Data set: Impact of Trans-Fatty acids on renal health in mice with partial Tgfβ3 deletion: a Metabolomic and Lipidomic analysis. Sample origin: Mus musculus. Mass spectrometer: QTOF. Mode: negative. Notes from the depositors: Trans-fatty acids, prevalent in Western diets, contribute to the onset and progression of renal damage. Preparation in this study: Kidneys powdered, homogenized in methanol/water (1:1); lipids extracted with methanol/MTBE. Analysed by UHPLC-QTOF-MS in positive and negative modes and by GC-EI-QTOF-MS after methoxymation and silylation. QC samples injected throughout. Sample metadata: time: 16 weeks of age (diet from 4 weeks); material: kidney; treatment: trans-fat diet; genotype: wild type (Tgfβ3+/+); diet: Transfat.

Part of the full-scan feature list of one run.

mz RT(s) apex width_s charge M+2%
466.824 2011 3.3e3 7 1 75
138.907 2011 3.0e3 16 - -
178.951 2011 2.2e3 7 - -
92.903 2011 2.1e3 9 - -
213.917 2011 2.0e3 12 - -
166.924 2011 1.8e3 11 - -
262.936 2011 1.6e3 9 - -
586.816 2011 1.6e3 7 - -
97.005 2011 1.5e3 9 - -
850.952 2011 1.5e3 74 - -
600.784 2011 1.5e3 4 - -
439.817 2011 1.4e3 5 - -
580.802 2011 1.4e3 4 - -
596.782 2011 1.3e3 5 - -
436.868 2011 1.3e3 6 - -
88.934 2011 1.2e3 39 - -
588.816 2011 1.1e3 18 - -
612.764 2011 1.0e3 4 - -
131.951 2012 3.1e3 750 - -
310.860 2012 3.0e3 8 - -
120.938 2012 2.9e3 12 - -
426.968 2012 2.9e3 15 - -
294.886 2012 2.7e3 10 - -
278.912 2012 2.7e3 8 - -
263.867 2012 2.7e3 6 - -
122.931 2012 2.6e3 16 - -
275.903 2012 2.4e3 12 - -
137.900 2012 2.2e3 15 - -
207.919 2012 2.1e3 15 - -
116.987 2012 2.1e3 12 - -
303.862 2012 1.9e3 7 - -
435.817 2012 1.7e3 7 - -
248.886 2012 1.7e3 13 - -
305.864 2012 1.7e3 5 - -
406.863 2012 1.6e3 5 - -
505.802 2012 1.6e3 6 - -
420.842 2012 1.6e3 7 - -
455.792 2012 1.5e3 5 - -
478.819 2012 1.4e3 14 - -
312.856 2012 1.4e3 14 - -
118.896 2012 1.3e3 29 - -
511.828 2012 1.3e3 10 - -
272.866 2012 1.1e3 36 - -
493.851 2012 1.1e3 14 - -
246.886 2012 1.1e3 6 - -
89.917 2012 9.4e2 14 - -
100.969 2012 9.4e2 27 - -
172.867 2013 2.9e3 30 - -
482.811 2013 2.3e3 8 - -
211.918 2013 2.0e3 13 - -
140.995 2013 1.8e3 62 - -
421.839 2013 1.8e3 5 - -
148.955 2013 1.8e3 8 - -
215.866 2013 1.6e3 19 - -
162.932 2013 1.6e3 13 - -
150.962 2013 1.5e3 25 - -
99.946 2013 1.5e3 21 - -
171.875 2013 1.3e3 18 - -
116.898 2013 1.3e3 6 - -
1038.927 2013 1.2e3 8 - -
330.886 2013 1.2e3 25 - -
204.895 2013 1.1e3 13 - -
1065.993 2013 1.0e3 5 - -
772.947 2014 3.0e3 8 - -
472.968 2014 2.6e3 7 - -
822.945 2014 2.6e3 8 - -
872.942 2014 2.5e3 11 - -
422.972 2014 2.3e3 7 - -
182.897 2014 2.3e3 23 - -
922.938 2014 2.1e3 10 - -
203.889 2014 2.1e3 9 - -
208.984 2014 2.0e3 9 - -
201.894 2014 1.9e3 11 - -
128.899 2014 1.9e3 5 - -
528.971 2014 1.8e3 6 - -
678.961 2014 1.7e3 6 - -
1115.988 2014 1.6e3 11 - -
988.930 2014 1.6e3 16 - -
326.843 2014 1.4e3 5 - -
778.954 2014 1.3e3 5 - -
344.864 2014 1.2e3 25 - -
178.992 2014 1.1e3 5 - -
378.981 2015 4.1e3 7 - -
840.955 2015 3.2e3 7 - -
940.948 2015 3.2e3 7 - -
890.951 2015 3.1e3 6 - -
394.976 2015 3.0e3 8 - -
672.955 2015 2.9e3 6 - -
199.900 2015 2.9e3 15 - -
790.958 2015 2.9e3 6 - -
722.951 2015 2.8e3 8 - -
244.985 2015 2.8e3 8 - -
572.962 2015 2.7e3 6 - -
740.960 2015 2.6e3 6 - -
428.977 2015 2.6e3 8 - -
296.990 2015 2.6e3 8 - -
622.958 2015 2.4e3 10 - -
372.974 2015 2.3e3 7 - -
990.943 2015 2.3e3 9 - -
258.984 2015 2.3e3 19 - -
522.965 2015 2.3e3 9 - -
690.964 2015 2.2e3 5 - -
700.962 2015 2.1e3 64 - -
123.901 2015 2.1e3 10 - -
754.977 2015 2.0e3 6 - -
654.983 2015 2.0e3 6 - -
270.866 2015 2.0e3 10 - -
704.979 2015 2.0e3 6 - -
628.966 2015 2.0e3 4 - -
590.971 2015 2.0e3 4 - -
578.968 2015 1.7e3 6 - -
972.934 2015 1.7e3 16 - -
804.973 2015 1.7e3 8 - -
478.975 2015 1.6e3 10 - -
308.979 2015 1.6e3 4 - -
1040.941 2015 1.6e3 8 - -
1019.956 2015 1.4e3 13 - -
904.966 2015 1.3e3 8 - -
450.976 2015 1.3e3 8 - -
592.964 2015 1.1e3 18 - -
158.847 2016 4.2e3 4 - -
235.858 2016 3.9e3 6 - -
170.871 2016 3.8e3 12 - -
207.836 2016 3.7e3 5 - -
205.841 2016 3.2e3 4 - -
146.869 2016 3.0e3 5 - -
600.969 2016 2.9e3 11 - -
293.900 2016 2.9e3 8 - -
187.862 2016 2.9e3 4 - -
550.973 2016 2.8e3 9 - -
240.855 2016 2.7e3 5 - -
95.953 2016 2.7e3 9 - -
367.919 2016 2.6e3 5 - -
731.956 2016 2.5e3 63 - -
938.933 2016 2.5e3 16 - -
397.226 2016 2.2e3 9 - -
94.981 2016 2.2e3 10 - -
189.859 2016 2.2e3 4 - -
139.007 2016 2.0e3 10 - -
292.902 2016 1.9e3 4 - -
750.958 2016 1.9e3 67 - -
171.820 2016 1.9e3 4 - -
124.890 2016 1.7e3 8 - -
142.876 2016 1.7e3 5 - -
247.879 2016 1.7e3 7 - -
344.979 2016 1.6e3 6 - -
500.976 2016 1.5e3 7 - -
198.892 2016 1.5e3 10 - -
854.970 2016 1.4e3 9 - -
191.860 2016 1.4e3 4 - -
297.828 2016 1.4e3 9 - -
107.907 2016 1.4e3 10 - -
109.904 2016 1.3e3 9 - -
236.864 2016 1.2e3 6 - -
145.864 2016 1.2e3 4 - -
263.888 2016 1.1e3 5 - -
441.253 2016 9.8e2 12 - -
473.283 2016 9.5e2 9 - -
61.989 2016 9.5e2 12 - -
888.936 2017 3.1e3 16 - -
650.966 2017 3.0e3 29 - -
166.866 2017 3.0e3 10 - -
182.917 2017 2.4e3 15 - -
219.884 2017 2.1e3 4 - -
337.206 2017 1.9e3 11 - -
184.923 2017 1.2e3 7 - -
153.900 2017 1.1e3 6 - -
169.823 2017 1.0e3 4 - -
271.939 2017 9.8e2 13 - -
303.926 2017 9.7e2 12 - -
183.923 2018 3.5e3 12 - -
218.985 2018 2.6e3 23 - -
227.914 2018 2.2e3 14 - -
265.000 2018 2.2e3 11 - -
376.949 2018 1.7e3 12 - -
345.959 2018 1.3e3 8 - -
449.972 2018 1.3e3 10 - -
243.890 2018 1.3e3 14 - -
371.957 2018 1.2e3 9 - -
168.865 2018 1.2e3 8 - -
318.980 2018 1.0e3 21 - -
321.211 2018 9.7e2 8 - -
196.913 2018 9.3e2 10 - -
447.974 2019 2.0e3 13 - -
268.983 2019 1.9e3 24 - -
226.922 2019 1.7e3 12 - -
377.950 2019 1.3e3 12 - -
257.935 2019 1.3e3 11 - -
248.963 2020 1.9e3 45 - -
480.813 2021 1.0e3 19 - -
305.862 2021 1.0e3 54 - -
230.012 2021 9.4e2 144 - -
570.967 2021 9.2e2 6 - -
158.939 2022 2.4e3 32 - -
188.948 2022 1.6e3 25 - -
221.025 2022 1.6e3 23 - -
99.945 2022 1.4e3 49 - -
117.934 2022 1.3e3 59 - -
453.794 2022 1.1e3 49 - -
134.914 2022 1.0e3 46 - -
308.859 2022 1.0e3 22 - -
420.791 2022 9.9e2 22 - -
289.937 2022 9.7e2 5 - -
186.879 2022 9.5e2 33 - -
239.018 2022 9.1e2 115 - -
269.131 2023 1.7e3 27 - -
224.908 2023 1.2e3 42 - -
313.169 2023 1.1e3 9 - -
143.945 2023 1.1e3 13 - -
324.892 2023 1.0e3 19 - -
511.828 2024 1.2e3 15 - -
207.973 2024 1.0e3 8 - -
233.949 2024 9.8e2 68 - -
100.953 2025 2.0e3 37 - -
274.860 2025 1.3e3 18 - -
126.979 2025 1.3e3 71 - -
332.175 2025 1.3e3 53 - -
335.863 2025 1.1e3 15 - -
114.949 2026 2.6e3 33 - -
295.994 2026 1.6e3 6 - -
97.005 2026 1.3e3 53 - -
451.807 2026 1.0e3 33 - -
103.950 2026 9.4e2 35 - -
175.962 2026 9.1e2 14 - -
174.878 2027 3.8e3 80 - -
262.912 2027 1.4e3 54 - -
132.941 2027 1.1e3 98 - -
291.888 2027 1.1e3 10 - -
234.914 2027 9.3e2 42 - -
447.814 2027 9.3e2 19 - -
200.998 2028 3.8e3 146 - -
350.861 2028 1.4e3 69 - -
207.975 2028 1.2e3 39 - -
148.964 2028 1.1e3 49 - -
268.897 2028 1.0e3 17 - -
196.970 2028 9.2e2 30 - -
208.916 2029 1.9e3 17 - -
589.960 2029 1.6e3 15 - -
163.985 2029 1.1e3 28 - -
262.859 2030 3.9e3 92 - -
123.004 2030 3.5e3 73 - -
216.872 2030 1.1e3 39 - -
207.991 2030 9.9e2 23 - -
191.930 2030 9.7e2 65 - -
219.906 2030 9.6e2 15 - -
105.014 2031 2.3e3 36 - -
469.783 2031 1.4e3 40 - -
177.974 2031 1.1e3 44 - -
227.999 2032 1.9e3 81 - -
366.907 2032 1.7e3 73 - -
179.911 2032 1.6e3 36 - -
292.890 2032 1.5e3 24 - -
237.954 2032 1.3e3 26 - -
178.957 2032 1.2e3 42 - -
498.789 2032 9.8e2 41 - -
395.781 2032 9.1e2 72 - -
235.925 2033 3.2e3 13 - -
152.994 2033 2.1e3 28 - -
258.935 2033 1.9e3 27 - -
181.977 2033 1.6e3 91 - -
297.902 2033 1.5e3 22 - -
162.951 2033 1.2e3 87 - -
195.026 2033 1.1e3 43 - -
192.956 2033 1.0e3 50 - -
90.998 2034 3.1e3 63 - -
146.883 2034 1.1e3 70 - -
203.956 2034 1.0e3 25 - -
221.968 2035 2.2e3 83 - -
253.921 2035 2.0e3 59 - -
336.875 2035 1.8e3 17 - -
327.971 2035 1.6e3 146 - -
455.801 2035 1.3e3 47 - -
130.889 2036 2.9e3 84 - -
291.883 2036 1.4e3 29 - -
278.853 2036 1.1e3 84 - -
238.952 2036 1.1e3 15 - -
182.984 2037 9.4e2 13 - -
183.008 2038 2.5e3 139 - -
118.943 2038 1.9e3 67 - -
281.968 2039 3.5e3 175 - -
135.919 2040 9.5e2 18 - -
128.975 2042 3.5e3 242 - -
209.006 2042 9.3e2 40 - -
220.937 2042 9.2e2 26 - -
256.953 2043 1.2e3 30 - -
282.970 2044 1.0e3 114 - -
237.977 2045 1.3e3 68 - -
152.960 2045 1.2e3 47 - -
238.949 2045 1.0e3 9 - -
102.933 2048 9.4e2 12 - -
426.892 2051 1.5e3 143 - -
382.989 2051 1.0e3 90 - -
353.860 2054 1.2e3 75 - -
237.950 2054 1.1e3 15 - -
255.942 2056 1.0e3 10 - -
432.000 2058 1.1e3 50 - -
242.984 2058 9.1e2 37 - -
544.966 2059 1.8e3 55 - -
188.933 2059 9.8e2 61 - -
266.969 2062 9.9e2 136 - -
239.905 2064 2.0e3 119 - -
292.984 2064 1.8e3 55 - -
307.969 2064 1.1e3 87 - -
145.947 2066 2.3e3 8 - -
781.953 2066 9.2e2 67 - -
241.071 2067 1.2e3 48 - -
66.995 2068 1.5e3 51 - -
336.879 2068 1.1e3 8 - -
285.927 2068 9.3e2 75 - -
152.994 2069 1.6e3 18 - -
311.963 2069 1.6e3 157 - -
208.915 2071 1.0e3 115 - -
146.920 2072 9.8e2 9 - -
184.003 2073 1.7e3 57 2 -
255.942 2073 1.2e3 13 - -
384.953 2073 1.0e3 22 - -
494.970 2074 1.2e3 183 - -
310.986 2075 1.6e3 120 - -
248.582 2075 1.5e3 42 - -
888.936 2076 2.3e3 55 - -
345.957 2077 1.1e3 205 - -
297.918 2077 9.4e2 11 - -
253.999 2078 1.2e3 100 - -
253.922 2081 1.7e3 25 - -
420.845 2081 1.5e3 189 - -
336.862 2082 9.6e2 7 - -
248.081 2086 3.7e3 78 - -
297.904 2086 1.5e3 86 - -
237.978 2086 1.4e3 81 - -
431.996 2087 1.1e3 10 - -
236.913 2087 9.3e2 10 - -
148.964 2089 1.0e3 39 - -
224.908 2090 9.8e2 21 - -
371.956 2090 9.6e2 18 - -
151.890 2091 1.8e3 132 - -
336.860 2093 9.3e2 9 - -
256.937 2094 1.5e3 14 - -
218.885 2094 1.4e3 10 - -
430.046 2095 9.4e2 16 - -
220.938 2097 1.1e3 56 - -
255.943 2102 1.2e3 37 - -
432.002 2105 1.3e3 37 - -
292.983 2105 1.2e3 56 - -
182.915 2105 1.2e3 28 - -
218.982 2105 1.0e3 9 - -
401.975 2107 9.3e2 54 - -
371.005 2108 1.0e3 126 - -
194.990 2111 9.5e2 111 - -
228.992 2112 1.0e3 6 - -
350.863 2112 9.6e2 46 - -
218.884 2114 1.5e3 57 - -
248.963 2116 9.4e2 28 - -
253.921 2118 1.7e3 24 - -
386.984 2122 1.3e3 147 - -
253.922 2130 1.4e3 11 - -
181.977 2130 1.2e3 88 - -
146.955 2131 2.7e3 14 - -
431.999 2131 9.7e2 6 - -
221.968 2133 1.8e3 9 - -
377.949 2133 1.1e3 168 - -
218.981 2133 1.0e3 41 - -
255.943 2135 1.1e3 22 - -
226.922 2135 9.9e2 98 - -
248.967 2137 9.2e2 13 - -
209.005 2138 1.1e3 12 - -
467.917 2139 9.5e2 157 - -
181.992 2143 1.1e3 30 - -
377.049 2147 9.8e2 189 - -
253.922 2149 1.5e3 15 - -
358.957 2149 9.4e2 17 - -
235.925 2150 2.1e3 13 - -
188.949 2151 1.1e3 126 - -
255.944 2152 1.2e3 27 - -
297.906 2157 1.0e3 17 - -
158.948 2162 9.7e2 8 - -
235.925 2163 2.2e3 17 - -
253.919 2166 2.1e3 13 - -
151.891 2166 1.3e3 43 - -
432.001 2166 1.1e3 81 - -
456.009 2166 9.7e2 152 - -
218.984 2167 9.8e2 10 - -
292.985 2169 1.1e3 11 - -
182.916 2172 1.2e3 71 - -
218.885 2173 1.2e3 110 - -
938.932 2174 1.2e3 138 - -
194.989 2175 1.1e3 23 - -
327.970 2177 1.2e3 38 - -
431.977 2180 9.9e2 68 - -
289.907 2180 9.6e2 91 - -
154.991 2182 3.5e3 12 - -
221.970 2182 1.4e3 37 - -
363.926 2183 1.0e3 128 - -
255.943 2186 1.0e3 30 - -
181.992 2186 1.0e3 82 - -
594.963 2194 2.6e3 223 - -
311.963 2196 1.2e3 42 - -
386.984 2197 1.2e3 74 - -
292.982 2198 1.2e3 53 - -
327.968 2204 1.2e3 59 - -
218.980 2204 1.0e3 147 - -
